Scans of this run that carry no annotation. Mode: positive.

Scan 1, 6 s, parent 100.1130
peaks = [(55.0546, 999), (83.0831, 751)]

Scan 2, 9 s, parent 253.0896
peaks = [(195.0359, 999), (116.9684, 690), (59.0627, 318), (253.0893, 120), (134.9779, 62)]

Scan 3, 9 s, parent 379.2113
peaks = [(214.9541, 999), (258.9526, 258), (196.9450, 174), (257.0042, 173), (256.9652, 160), (149.0240, 153), (154.9340, 141), (275.0077, 137), (258.9731, 99), (232.9638, 96), (319.0068, 77), (256.9821, 67), (379.2123, 65), (195.0322, 52), (172.9469, 49), (276.9355, 43)]

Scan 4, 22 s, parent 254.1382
peaks = [(219.0917, 999), (191.0978, 954), (145.0945, 535), (163.0682, 449), (117.0647, 311), (173.0882, 148), (107.0452, 77), (115.0492, 68), (155.0782, 61)]

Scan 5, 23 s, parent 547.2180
peaks = [(300.9444, 999), (284.9709, 681), (464.9531, 546), (136.9402, 429), (218.9426, 350), (448.9761, 347), (382.9494, 290), (202.9695, 270), (530.1961, 187), (547.2178, 128), (366.9761, 97), (120.9670, 86), (529.2061, 74), (292.8752, 60), (301.0464, 57), (186.9963, 51), (112.8958, 45), (512.1874, 41)]

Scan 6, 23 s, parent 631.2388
peaks = [(631.2391, 999), (299.1399, 539), (513.2054, 364), (613.2166, 145), (466.9534, 145), (302.9442, 130), (548.9390, 120), (315.1007, 118), (292.8784, 112), (284.9723, 98), (512.2052, 92), (112.8956, 69), (136.9385, 68), (300.9421, 59), (138.9365, 58), (294.8785, 58), (188.0673, 56), (571.2073, 53), (408.9395, 53), (352.9795, 52), (286.9669, 52), (301.1180, 52), (530.9873, 51), (548.8868, 48), (220.9360, 46), (276.9038, 46), (613.2446, 45), (595.2061, 45), (532.8281, 43), (114.8936, 43), (284.1200, 42), (450.8021, 41), (450.9696, 41), (241.0935, 40), (384.9445, 38), (426.1551, 37)]

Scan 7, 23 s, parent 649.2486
peaks = [(649.2457, 999), (299.1401, 345), (631.2324, 190), (301.1210, 150), (292.8711, 92), (294.8781, 90), (531.2168, 78), (136.9453, 72), (513.2404, 62), (299.0490, 62), (453.1955, 59), (613.1851, 52), (218.9485, 51), (315.1232, 49), (112.8940, 49), (490.9447, 47), (318.9181, 42), (359.1352, 40), (468.9520, 40), (138.9398, 37), (551.2129, 37), (513.2095, 36), (255.1115, 36), (349.1472, 35), (332.8922, 34), (114.8914, 33), (231.1162, 32), (276.9022, 31), (241.1026, 31), (550.7527, 28), (531.2566, 27), (166.9508, 27), (427.1345, 27), (284.1142, 27), (632.2288, 27), (589.2618, 26)]

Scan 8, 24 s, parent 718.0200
peaks = [(292.8727, 999), (234.9184, 998), (316.9169, 974), (136.9406, 590), (112.8965, 581), (299.0562, 515), (218.9395, 500), (578.9027, 444), (300.9428, 405), (464.7743, 398), (570.8385, 396), (332.8989, 393), (472.8538, 388), (300.0453, 383), (299.0399, 383), (301.0495, 373), (521.8799, 351), (619.8835, 322), (114.8922, 303), (512.8723, 292), (308.8534, 292), (398.9322, 258), (414.9002, 250), (212.8807, 242), (687.8406, 242), (658.1536, 237), (619.9648, 230), (594.8558, 225), (537.9908, 214), (371.9800, 213), (300.0667, 213), (461.8775, 198), (296.8733, 191), (657.0673, 189), (294.8775, 185), (605.2515, 181)]

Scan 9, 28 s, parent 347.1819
peaks = [(347.1811, 999), (265.0632, 364), (303.0389, 284), (243.0097, 82), (155.0333, 74), (213.0424, 55), (138.9799, 47), (140.9937, 45), (315.1367, 45), (285.0440, 43), (116.1263, 41), (259.0412, 41), (285.0257, 39), (241.0324, 36), (197.0480, 36), (302.0247, 33), (166.9475, 33), (215.0534, 31), (195.0287, 29), (302.9111, 29), (181.0115, 28), (169.0136, 27), (197.0379, 27), (154.0332, 26), (99.0998, 25), (220.9709, 25), (171.0327, 25), (72.0832, 23), (330.2162, 23), (114.1127, 23), (315.1230, 22), (306.1115, 22), (283.1006, 21), (122.9292, 21), (255.1417, 20), (136.9426, 20)]

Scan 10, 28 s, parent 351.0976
peaks = [(351.0979, 999), (269.0742, 680), (307.0728, 225), (267.0794, 182), (283.0492, 133), (78.9562, 57), (268.9939, 47), (186.9932, 44), (313.0220, 38), (268.0930, 35)]

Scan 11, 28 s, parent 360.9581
peaks = [(278.9599, 999), (301.0629, 736), (136.9773, 723), (301.1076, 703), (343.0750, 429), (262.9802, 407), (161.1299, 343), (323.0299, 277), (163.0779, 246), (180.9659, 234), (180.9606, 156), (114.8943, 124), (163.1175, 99), (301.0361, 67), (116.8922, 42)]

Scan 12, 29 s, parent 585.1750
peaks = [(585.1763, 999), (283.0490, 954), (299.1394, 950), (298.1278, 162), (297.1217, 122), (511.1708, 66), (381.0916, 59), (525.2228, 39), (355.0662, 39)]

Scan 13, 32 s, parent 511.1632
peaks = [(451.2146, 999), (283.0494, 357), (511.1602, 265), (305.1069, 194), (469.2257, 161), (245.0846, 89), (267.0764, 59)]

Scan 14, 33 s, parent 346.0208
peaks = [(346.0204, 999), (302.0287, 214), (305.1088, 163), (284.0205, 112), (245.0849, 66), (214.0495, 61), (258.0360, 45), (115.1212, 43), (242.0057, 42), (196.0393, 37), (285.9979, 36), (240.0313, 32), (256.0221, 32), (328.0071, 31), (172.9879, 29), (141.1020, 27), (194.0279, 27), (157.0940, 25), (99.0941, 24), (154.0272, 23), (212.0365, 23), (170.0250, 22), (171.0027, 21), (198.0151, 20), (140.9960, 20), (300.0128, 18), (329.2395, 18), (168.0072, 17), (311.2149, 17), (180.0121, 17), (323.1180, 17), (152.9865, 16), (142.9781, 15), (184.0410, 15), (70.0658, 13), (194.0147, 13)]

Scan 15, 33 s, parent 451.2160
peaks = [(451.2119, 999), (245.0885, 224), (215.0711, 40), (263.0962, 37), (391.1893, 21), (376.2601, 20), (199.0782, 14), (159.0092, 11), (229.0654, 10), (219.1052, 10)]

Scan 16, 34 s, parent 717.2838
peaks = [(717.2828, 999), (451.2167, 232), (511.1563, 145), (657.3436, 86), (283.0413, 58), (511.2477, 54), (469.2265, 47), (267.0793, 39), (511.1872, 31), (331.2648, 26), (511.0620, 22), (452.2356, 20), (370.0969, 18), (387.1954, 14), (342.2552, 13), (330.1460, 13), (404.1976, 10)]

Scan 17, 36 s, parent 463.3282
peaks = [(376.2588, 999), (463.3271, 938), (403.0746, 108), (88.0767, 96)]

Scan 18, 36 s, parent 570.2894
peaks = [(195.0362, 999), (570.2850, 850), (116.9686, 116)]

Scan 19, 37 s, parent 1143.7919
peaks = [(393.2868, 999), (768.5367, 829), (376.2603, 596), (751.5126, 350), (1143.7876, 197)]

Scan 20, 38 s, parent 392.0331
peaks = [(376.2619, 999), (332.0440, 349), (375.2459, 327), (271.9398, 216), (332.0527, 154), (333.1345, 137), (150.0281, 115), (226.0556, 113), (339.2349, 103), (149.0232, 91), (288.0575, 64), (156.1333, 47), (116.9645, 40)]

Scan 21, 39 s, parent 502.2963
peaks = [(88.0770, 999), (415.2120, 851), (119.0877, 379), (135.0804, 82), (431.3607, 71), (281.1465, 61), (308.1269, 53), (485.3581, 50)]

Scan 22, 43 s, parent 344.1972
peaks = [(327.0792, 999), (59.0632, 430), (344.2003, 361), (286.1448, 299), (85.0297, 210), (201.0536, 155), (251.0486, 103), (285.2032, 93), (327.2082, 89), (215.0279, 73), (327.0074, 69), (309.2422, 60), (153.0729, 58), (250.9986, 48), (152.0612, 43), (115.0524, 42)]

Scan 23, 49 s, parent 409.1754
peaks = [(392.2546, 999), (409.1745, 983), (308.1978, 346), (374.2430, 284), (207.1137, 51), (224.1404, 49)]

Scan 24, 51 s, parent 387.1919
peaks = [(370.1858, 999), (387.1959, 841), (331.1325, 832), (314.1247, 665), (175.0156, 400), (313.1212, 235), (258.0618, 151), (83.0523, 108), (327.0880, 102), (275.0753, 92), (229.1002, 80), (195.0379, 53), (231.0779, 48), (227.0428, 48), (59.0643, 41)]

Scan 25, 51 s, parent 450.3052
peaks = [(450.3108, 999), (433.1568, 452), (409.1743, 331), (394.0887, 175), (391.1597, 105), (415.3283, 97), (394.1028, 90), (59.0629, 86), (433.3562, 71), (409.2053, 58), (433.2842, 57), (397.3163, 56), (337.0243, 54), (432.8882, 38), (393.0983, 34), (392.2481, 34), (338.0291, 31), (377.0843, 31), (406.2389, 27), (390.3511, 27), (397.2983, 23), (261.9918, 22), (147.1125, 21), (389.9678, 20), (377.2473, 20), (376.2666, 20)]

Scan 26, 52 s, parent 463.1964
peaks = [(376.2589, 999), (463.2018, 201), (88.0781, 108), (403.0754, 76), (59.0625, 68), (427.3178, 61), (342.0134, 54), (380.9542, 48), (376.2919, 45)]

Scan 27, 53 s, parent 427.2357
peaks = [(427.2368, 999), (59.0627, 339), (344.9805, 19), (232.9904, 19)]

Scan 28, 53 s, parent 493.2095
peaks = [(451.1626, 999), (493.2133, 776), (331.1369, 416), (395.0965, 257), (476.2981, 184), (195.0319, 110), (433.1559, 101), (387.1924, 100), (377.0894, 91), (433.1790, 88), (339.0459, 83), (377.1063, 76), (88.0733, 74), (275.0712, 47), (420.2440, 46), (175.0141, 45), (321.0356, 40)]

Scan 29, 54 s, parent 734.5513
peaks = [(734.5544, 999), (616.1768, 235), (717.5236, 108), (674.1708, 55), (717.4965, 33), (614.1625, 31), (175.1305, 30), (570.1587, 21), (674.2534, 21), (233.1743, 20), (717.5738, 19), (409.3055, 17), (234.1770, 17), (235.1826, 17), (674.2218, 16), (350.2670, 15), (349.2632, 15), (117.0904, 15), (674.1918, 14), (177.1499, 13), (59.0522, 13), (118.0940, 13), (614.1885, 11), (230.2448, 10), (176.1320, 10), (732.1080, 10)]

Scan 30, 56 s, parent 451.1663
peaks = [(451.1682, 999), (395.0994, 463), (331.1320, 382), (390.9763, 185), (433.1501, 163), (377.0969, 102), (387.1941, 89), (408.9820, 72), (387.2119, 69), (175.0110, 69), (165.0268, 60), (275.0654, 56), (313.1216, 51), (59.0608, 50), (391.1737, 43), (369.1930, 41), (434.2018, 40), (386.7477, 38), (347.2028, 36), (434.1720, 35), (119.0841, 31), (227.0518, 29), (328.8759, 26), (159.1224, 24), (279.1696, 24), (395.1324, 19), (377.0774, 19), (377.1191, 19)]

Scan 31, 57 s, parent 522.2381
peaks = [(449.1493, 999), (393.0870, 450), (522.2336, 122), (337.0267, 108), (505.2146, 83), (260.9923, 64)]

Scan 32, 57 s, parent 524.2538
peaks = [(451.1643, 999), (395.1019, 215), (331.1303, 164), (524.2475, 102), (387.1927, 69), (433.1535, 69), (507.2295, 68), (377.0912, 66)]

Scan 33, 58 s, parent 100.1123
peaks = [(55.0571, 999), (83.0875, 782), (100.1142, 511)]

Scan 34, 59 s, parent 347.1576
peaks = [(347.1625, 999), (198.1290, 308), (91.0550, 257), (181.1059, 80), (240.0877, 79), (226.9781, 76), (303.0408, 59), (197.1457, 47), (285.0269, 43), (59.0650, 36), (139.0001, 30), (285.0089, 29), (195.0370, 24), (153.9924, 21), (98.9869, 17), (59.0615, 13)]

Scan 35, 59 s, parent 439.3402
peaks = [(421.3320, 999), (375.3343, 943), (439.3376, 680), (116.9733, 526), (421.2775, 444), (214.9545, 436), (256.9640, 390), (256.9723, 390), (317.2719, 385), (316.9477, 385), (239.0026, 376), (240.1485, 335), (422.3195, 333), (379.0250, 316), (275.0107, 269), (240.1582, 251), (239.1469, 251), (177.1139, 216), (163.1665, 207), (123.0270, 120), (403.3121, 109), (368.2928, 104), (258.9333, 87), (157.0982, 68), (134.0875, 63), (133.0794, 62), (89.0585, 51)]

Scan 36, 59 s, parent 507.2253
peaks = [(195.0445, 999), (451.1429, 810), (395.0926, 786), (451.1664, 700), (490.3463, 584), (340.9917, 365), (195.0306, 322), (339.2576, 304), (331.1358, 240)]

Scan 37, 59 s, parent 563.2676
peaks = [(563.2665, 999), (59.0629, 133), (503.2813, 76), (195.0353, 32), (519.0035, 26), (503.2481, 25), (369.1573, 22), (485.2950, 8), (443.2996, 8)]

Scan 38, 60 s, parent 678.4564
peaks = [(678.4540, 999), (618.1887, 261), (669.9462, 134), (617.1813, 91), (291.2295, 62), (670.4442, 61), (133.0851, 57), (177.1139, 50), (221.1372, 31), (559.1648, 31), (618.1436, 26), (265.1658, 25), (558.1816, 25), (669.9144, 24), (630.6281, 20), (617.3654, 19), (335.2570, 19), (247.2077, 18), (73.0662, 18), (89.0605, 17), (661.4598, 13), (617.1542, 12), (243.1504, 12), (131.0690, 12), (231.1692, 12)]

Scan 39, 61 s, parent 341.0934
peaks = [(233.0292, 999), (165.0729, 560), (281.2605, 549), (219.0206, 484), (144.0404, 393), (259.0641, 351), (59.0611, 168)]

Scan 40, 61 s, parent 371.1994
peaks = [(371.1958, 999), (59.0643, 881), (315.1368, 492), (175.0158, 380), (195.0380, 333), (293.0081, 166), (268.2642, 150), (310.9865, 114), (116.9673, 98), (232.9835, 41)]

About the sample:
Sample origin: Homo sapiens
Sample: material: blood plasma; clinical group: treatment-resistant depression; time: baseline before first ECT; treatment: electroconvulsive therapy; method: QTOF positive mode
Dataset: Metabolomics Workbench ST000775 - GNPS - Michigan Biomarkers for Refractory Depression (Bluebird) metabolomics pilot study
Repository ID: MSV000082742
